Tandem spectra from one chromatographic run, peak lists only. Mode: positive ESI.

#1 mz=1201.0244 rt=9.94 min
> (70.0645,5)
> (86.0963,10)
> (1195.2717,100)
> (1201.0095,19)

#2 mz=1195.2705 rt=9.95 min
> (70.0645,10)
> (86.0957,13)
> (183.1500,12)
> (272.1714,5)
> (340.1873,5)
> (1195.2709,100)

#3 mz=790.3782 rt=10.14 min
> (105.0697,100)
> (121.0648,46)
> (147.0650,13)
> (387.1801,50)
> (404.2064,19)

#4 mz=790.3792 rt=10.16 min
> (105.0698,100)
> (121.0648,41)
> (129.0545,9)
> (147.0652,11)
> (267.1232,12)
> (387.1799,48)
> (404.2059,18)

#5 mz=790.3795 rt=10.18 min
> (105.0697,100)
> (106.0734,8)
> (121.0647,45)
> (129.0546,12)
> (147.0652,12)
> (267.1231,15)
> (387.1805,55)
> (404.2072,20)

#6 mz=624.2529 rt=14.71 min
> (138.1287,5)
> (266.2844,5)
> (278.2841,6)
> (393.9715,6)
> (540.0057,11)
> (592.2253,32)
> (622.0288,100)

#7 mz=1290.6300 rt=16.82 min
> (622.0284,45)
> (637.3057,100)
> (654.3315,23)
> (659.2873,15)
> (669.3279,5)
> (974.9562,8)
> (1273.6045,7)
> (1290.6327,27)

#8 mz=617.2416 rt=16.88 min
> (393.9706,9)
> (477.9896,9)
> (498.2056,26)
> (543.2031,41)
> (617.2388,100)

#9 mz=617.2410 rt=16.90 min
> (393.9716,9)
> (498.2050,24)
> (543.2042,33)
> (617.2378,100)

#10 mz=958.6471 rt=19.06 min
> (223.0518,8)
> (271.2070,16)
> (279.1148,18)
> (335.1777,16)
> (509.1864,28)
> (565.2484,10)
> (621.3097,100)
> (958.6431,7)

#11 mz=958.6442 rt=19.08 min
> (215.1430,7)
> (223.0524,10)
> (271.2060,14)
> (279.1148,19)
> (335.1779,17)
> (453.1229,9)
> (509.1851,36)
> (565.2482,10)
> (621.3097,100)
> (958.6454,8)

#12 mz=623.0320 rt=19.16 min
> (223.0530,33)
> (269.9377,11)
> (279.1155,15)
> (289.9437,16)
> (290.9283,10)
> (331.9549,25)
> (351.9601,17)
> (393.9709,33)
> (413.9765,25)
> (455.9871,27)
> (477.9897,41)
> (540.0067,75)
> (558.0174,30)
> (623.0315,100)

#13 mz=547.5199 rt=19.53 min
> (210.1857,100)
> (227.2121,19)
> (547.5190,29)

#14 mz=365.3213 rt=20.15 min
> (83.0853,73)
> (95.0859,28)
> (97.1011,58)
> (121.1008,33)
> (349.3467,100)

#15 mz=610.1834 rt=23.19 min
> (73.0461,91)
> (147.0657,43)
> (149.0452,38)
> (221.0848,63)
> (239.0953,28)
> (266.9994,52)
> (281.0515,44)
> (285.0103,45)
> (299.0618,32)
> (326.9663,8)
> (355.0703,100)
> (400.9846,15)
> (418.9972,7)
> (610.1832,72)

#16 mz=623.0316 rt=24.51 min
> (125.9916,14)
> (269.9372,16)
> (289.9437,23)
> (291.9398,13)
> (331.9541,37)
> (351.9606,22)
> (393.9716,61)
> (413.9775,30)
> (415.9731,30)
> (455.9876,40)
> (475.9941,47)
> (477.9897,62)
> (540.0068,100)
> (558.0183,37)

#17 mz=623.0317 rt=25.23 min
> (125.9915,21)
> (248.9805,10)
> (269.9379,22)
> (287.9495,14)
> (289.9444,29)
> (291.9398,21)
> (311.9496,13)
> (331.9544,43)
> (351.9608,29)
> (353.9562,18)
> (393.9712,70)
> (413.9765,41)
> (455.9875,35)
> (540.0066,100)

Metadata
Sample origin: Montastraea cavernosa
Acquired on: impact II
Preparation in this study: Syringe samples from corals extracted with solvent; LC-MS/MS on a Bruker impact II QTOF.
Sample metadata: material: coral syringe sample; health: apparently healthy
Data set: Broward County SCTLD Diseased, Recovered, Healthy Corals, Cultured Symbiodiniaceae
Repository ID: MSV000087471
